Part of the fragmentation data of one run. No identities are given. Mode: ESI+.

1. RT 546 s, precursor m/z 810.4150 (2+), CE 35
308.261 3
456.228 3
665.841 12
666.568 11
679.787 48
680.397 29
681.025 11
722.642 19
723.561 4
728.084 5
735.496 3
736.450 100
737.081 52
737.993 3
787.948 13
788.561 13
793.113 9
794.048 5
994.412 6
995.438 3
1065.445 11
1066.513 6
1164.472 22
1165.551 16
1166.569 6
1221.572 10
1222.610 7
1223.522 3

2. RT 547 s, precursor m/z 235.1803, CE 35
86.060 100
87.040 5

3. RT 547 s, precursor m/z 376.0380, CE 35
307.946 100
309.026 6

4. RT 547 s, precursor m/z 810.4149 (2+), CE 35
308.204 5
421.196 3
456.203 4
665.871 16
666.608 13
671.247 3
679.766 54
680.417 35
681.033 11
722.688 24
723.493 5
727.282 4
727.970 7
736.391 100
737.013 83
788.067 28
789.003 5
793.136 11
794.070 6
994.380 8
995.525 4
1065.435 14
1066.518 8
1164.504 35
1165.550 18
1166.534 7
1221.542 15
1222.565 8

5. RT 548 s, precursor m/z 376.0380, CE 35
307.969 100
308.968 7

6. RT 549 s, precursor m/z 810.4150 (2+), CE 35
308.245 3
456.216 2
538.201 2
666.096 15
671.420 2
679.763 30
680.526 33
722.578 15
723.523 2
727.932 5
735.939 5
736.596 100
737.440 13
788.055 18
788.912 3
793.114 5
793.872 3
994.417 5
1065.447 8
1066.518 4
1164.506 22
1165.474 12
1166.514 5
1221.446 8
1222.531 7
1223.560 2

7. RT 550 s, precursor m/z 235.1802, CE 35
86.051 100
87.125 5

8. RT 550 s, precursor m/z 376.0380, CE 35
307.995 100
309.012 6

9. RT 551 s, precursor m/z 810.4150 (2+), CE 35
308.196 3
666.044 14
666.987 2
679.803 35
680.614 26
722.644 17
723.610 3
727.702 4
736.625 100
737.517 12
788.077 17
788.952 4
793.180 6
794.124 2
994.388 5
995.336 2
1065.453 8
1066.479 4
1164.495 22
1165.514 11
1166.554 3
1221.528 8
1222.494 6

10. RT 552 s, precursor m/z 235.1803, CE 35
86.068 100
87.127 4

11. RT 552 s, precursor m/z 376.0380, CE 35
308.010 100
308.996 6

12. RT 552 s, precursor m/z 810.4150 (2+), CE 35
308.315 4
657.645 3
666.137 25
667.059 4
679.825 60
680.592 46
681.617 2
722.599 23
723.539 4
727.664 10
728.572 5
736.318 100
737.069 81
738.138 4
787.832 18
788.574 16
793.189 10
794.001 4
994.473 8
995.489 3
1065.438 15
1066.556 9
1164.551 29
1165.565 22
1166.594 6
1221.539 11
1222.545 9
1223.636 4

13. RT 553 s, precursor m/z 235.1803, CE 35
86.028 100
87.139 5

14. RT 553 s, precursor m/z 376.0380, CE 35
307.970 100
308.942 8

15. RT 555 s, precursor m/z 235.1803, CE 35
86.063 100
87.134 5

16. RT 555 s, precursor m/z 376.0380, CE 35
307.987 100
308.961 4

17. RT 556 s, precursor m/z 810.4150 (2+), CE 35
308.280 4
456.190 2
538.245 2
665.983 19
679.829 60
680.464 11
722.542 16
727.615 7
735.901 13
736.505 100
787.837 17
788.481 5
793.158 10
801.656 7
994.358 6
1065.463 11
1066.473 2
1136.474 2
1164.542 28
1165.537 6
1221.486 13
1222.610 5

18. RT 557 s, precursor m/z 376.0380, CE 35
307.959 100
308.973 8

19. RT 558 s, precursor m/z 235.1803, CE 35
86.061 100
87.149 5

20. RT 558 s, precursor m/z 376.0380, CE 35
307.939 100
308.979 7

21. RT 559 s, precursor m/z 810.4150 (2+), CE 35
308.275 3
439.270 2
538.336 2
555.244 2
665.981 21
671.196 2
679.936 76
722.561 20
727.379 3
728.113 4
736.304 100
736.914 29
780.311 2
788.014 23
793.187 13
801.637 6
994.370 6
1065.460 13
1066.396 3
1136.488 3
1164.504 33
1165.598 8
1221.562 14
1222.562 5
1358.684 2

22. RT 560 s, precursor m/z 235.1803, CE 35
86.027 100
87.090 5

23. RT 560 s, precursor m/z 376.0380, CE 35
307.959 100
309.039 7

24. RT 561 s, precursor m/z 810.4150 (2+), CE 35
308.258 3
456.167 2
538.337 3
665.979 20
679.954 72
722.576 17
727.765 5
736.323 100
736.964 25
780.501 2
788.165 21
792.811 6
793.543 9
801.469 4
802.112 3
994.424 7
995.435 2
1065.482 13
1066.526 3
1164.517 32
1165.502 10
1221.582 12
1222.524 3
1358.645 3

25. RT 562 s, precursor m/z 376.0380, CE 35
307.958 100
309.001 5

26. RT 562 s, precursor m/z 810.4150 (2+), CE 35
308.142 3
439.109 2
538.354 2
665.809 13
666.456 5
671.405 2
679.788 47
680.420 14
722.515 14
727.715 5
735.880 9
736.534 100
787.804 14
788.528 5
793.196 6
801.740 7
994.444 7
1065.453 11
1066.546 3
1136.545 3
1164.568 27
1165.523 7
1221.529 14
1222.541 4
1358.569 2

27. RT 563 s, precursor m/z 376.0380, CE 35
307.964 100
308.967 9

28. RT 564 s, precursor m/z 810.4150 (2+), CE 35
308.199 2
439.259 2
456.340 2
666.096 16
666.900 3
671.211 3
679.858 38
680.553 27
722.598 11
723.542 3
727.847 3
728.578 3
736.577 100
737.431 14
788.135 18
788.955 4
793.223 7
794.001 4
994.346 4
1065.473 9
1066.530 5
1164.434 18
1165.467 13
1166.505 4
1221.528 11
1222.559 6
1223.484 2

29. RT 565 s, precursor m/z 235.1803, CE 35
86.073 100
87.106 4

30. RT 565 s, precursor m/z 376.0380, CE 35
307.951 100
308.954 4

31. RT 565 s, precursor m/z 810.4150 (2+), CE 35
308.160 2
439.084 2
665.911 9
666.536 8
671.143 2
679.813 32
680.437 18
681.045 7
722.514 9
723.305 6
727.733 5
735.812 4
736.722 100
787.842 8
788.650 11
793.179 7
794.108 2
994.383 4
995.357 2
1065.478 8
1066.534 4
1164.532 18
1165.607 12
1166.734 2
1221.613 7
1222.506 5

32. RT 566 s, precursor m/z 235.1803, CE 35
86.070 100
87.087 6

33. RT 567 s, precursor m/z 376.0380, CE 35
307.962 100
308.996 6

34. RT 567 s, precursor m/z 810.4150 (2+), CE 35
308.133 6
439.202 3
456.228 4
538.305 3
666.035 23
666.964 4
680.054 91
680.919 12
722.620 24
723.438 5
727.756 7
728.544 6
736.305 94
737.011 100
780.364 3
787.825 19
788.586 18
793.082 10
793.868 5
994.376 8
995.474 4
1065.539 15
1066.453 7
1164.521 37
1165.599 15
1166.627 6
1221.549 15
1222.582 9

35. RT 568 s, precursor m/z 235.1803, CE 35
86.057 100

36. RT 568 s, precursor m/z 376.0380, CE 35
307.943 100
308.966 7

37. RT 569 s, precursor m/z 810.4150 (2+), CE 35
308.213 5
456.165 4
555.222 3
665.769 12
666.525 13
671.571 3
679.775 54
680.512 48
681.562 4
722.642 19
727.656 11
728.468 3
736.373 100
737.036 84
738.151 3
788.058 31
789.093 6
793.073 11
793.938 8
994.398 7
995.448 4
1065.469 12
1066.406 6
1164.467 33
1165.496 19
1166.624 5
1221.588 15
1222.634 9

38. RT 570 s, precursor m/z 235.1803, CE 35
86.043 100
87.091 5

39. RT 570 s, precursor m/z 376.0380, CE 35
308.030 100
309.024 4

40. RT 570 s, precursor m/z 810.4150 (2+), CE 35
308.258 3
665.863 9
666.601 8
680.032 52
681.022 9
722.362 8
723.121 7
727.666 6
736.537 100
737.472 11
788.130 17
788.917 3
792.746 3
793.357 4
794.172 3
994.371 4
995.418 2
1065.524 8
1066.465 3
1164.498 19
1165.563 11
1166.535 3
1221.488 7
1222.488 6

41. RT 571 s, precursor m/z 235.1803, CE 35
86.079 100
87.169 5

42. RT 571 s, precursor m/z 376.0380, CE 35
307.965 100
308.928 7

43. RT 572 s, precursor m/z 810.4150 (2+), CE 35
308.189 3
666.116 15
679.220 3
680.107 54
680.968 6
722.440 11
723.211 6
728.141 4
736.567 100
737.513 12
788.162 15
788.980 3
793.122 7
793.987 5
994.502 5
1065.466 7
1066.442 4
1164.510 18
1165.514 12
1166.532 3
1221.627 9
1222.537 4

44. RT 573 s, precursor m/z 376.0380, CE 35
307.941 100
308.977 9

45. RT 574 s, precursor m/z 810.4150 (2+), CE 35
308.178 3
439.263 3
456.167 2
538.260 2
666.029 20
671.272 2
679.962 74
722.557 16
727.638 6
736.355 100
736.974 27
780.255 2
787.866 18
788.570 6
792.490 3
793.386 11
801.688 8
994.348 7
1065.477 14
1066.567 3
1136.621 2
1164.502 34
1165.527 8
1221.539 13
1222.489 4
1358.576 2

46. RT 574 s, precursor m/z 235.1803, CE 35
86.034 100
87.060 6

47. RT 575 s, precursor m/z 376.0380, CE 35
307.963 100
308.957 6

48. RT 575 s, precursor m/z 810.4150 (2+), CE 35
308.206 3
439.244 2
456.224 3
555.291 2
665.938 16
671.153 2
679.345 5
679.955 60
722.460 14
727.445 2
728.080 3
735.844 8
736.524 100
787.990 21
792.787 3
793.459 7
801.587 5
994.529 7
1065.392 11
1066.439 3
1164.446 30
1165.618 9
1221.511 15
1222.622 4
1358.714 2

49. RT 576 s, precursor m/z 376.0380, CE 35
307.960 100
309.072 6

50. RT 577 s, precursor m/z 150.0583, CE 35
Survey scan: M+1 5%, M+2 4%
102.139 2
104.026 38
133.034 100
134.024 4

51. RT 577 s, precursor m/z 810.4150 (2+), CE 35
308.158 3
456.279 2
538.262 3
555.165 2
665.872 14
666.492 4
671.588 2
679.898 63
722.574 16
727.688 5
736.342 100
736.960 19
787.831 17
788.485 4
793.335 8
801.756 7
994.395 7
1065.482 12
1066.560 3
1164.473 31
1165.511 7
1221.508 14
1222.582 5
1358.571 3

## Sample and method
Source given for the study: Cucurbita maxima
Acquired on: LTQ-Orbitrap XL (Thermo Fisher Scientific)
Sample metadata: isolate: KDRI2022_SE67_CM0001; treatment: raw; tissue: fruit
Title: LC-MS analysis of boiled squash
